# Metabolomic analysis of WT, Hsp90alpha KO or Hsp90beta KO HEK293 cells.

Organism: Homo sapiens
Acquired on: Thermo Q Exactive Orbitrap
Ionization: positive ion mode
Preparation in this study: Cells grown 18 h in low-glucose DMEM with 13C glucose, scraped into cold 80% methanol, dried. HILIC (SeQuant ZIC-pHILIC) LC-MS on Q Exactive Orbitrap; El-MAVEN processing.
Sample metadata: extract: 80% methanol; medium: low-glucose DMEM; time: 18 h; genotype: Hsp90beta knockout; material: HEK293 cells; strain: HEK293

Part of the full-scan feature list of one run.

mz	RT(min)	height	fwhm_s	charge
258.109	11.90	8.0e4	27	-
420.056	11.90	7.5e4	12	-
286.021	11.90	5.5e4	9	-
309.165	11.90	5.4e4	15	-
136.112	11.90	5.0e4	18	-
168.077	11.90	4.7e4	36	-
337.079	11.90	4.5e4	12	-
287.146	11.90	4.4e4	7	-
160.043	11.90	3.6e4	15	-
191.128	11.90	3.2e4	16	-
259.092	11.90	3.2e4	9	-
477.131	11.90	3.0e4	7	-
140.011	11.90	2.9e4	10	-
290.123	11.90	2.7e4	8	-
177.069	11.90	2.3e4	10	-
276.155	11.92	2.6e5	12	1
206.077	11.92	2.2e5	61	-
173.021	11.92	1.7e5	12	-
176.031	11.92	1.6e5	13	-
320.020	11.92	1.2e5	15	-
417.090	11.92	6.7e4	6	-
486.106	11.92	6.3e4	7	-
656.177	11.92	5.2e4	5	-
208.075	11.92	4.2e4	17	-
220.019	11.92	4.0e4	7	-
420.092	11.92	3.5e4	6	-
156.138	11.92	3.5e4	13	-
224.073	11.94	2.4e5	12	-
187.071	11.94	2.0e5	11	-
223.089	11.94	1.3e5	11	-
343.191	11.94	1.2e5	10	-
450.104	11.94	6.9e4	10	-
175.054	11.94	6.8e4	13	-
174.160	11.94	6.3e4	30	-
337.171	11.94	6.2e4	11	-
353.062	11.94	5.6e4	8	-
437.120	11.94	5.1e4	7	-
186.185	11.94	4.4e4	46	-
155.118	11.94	3.6e4	21	-
178.053	11.94	3.3e4	11	-
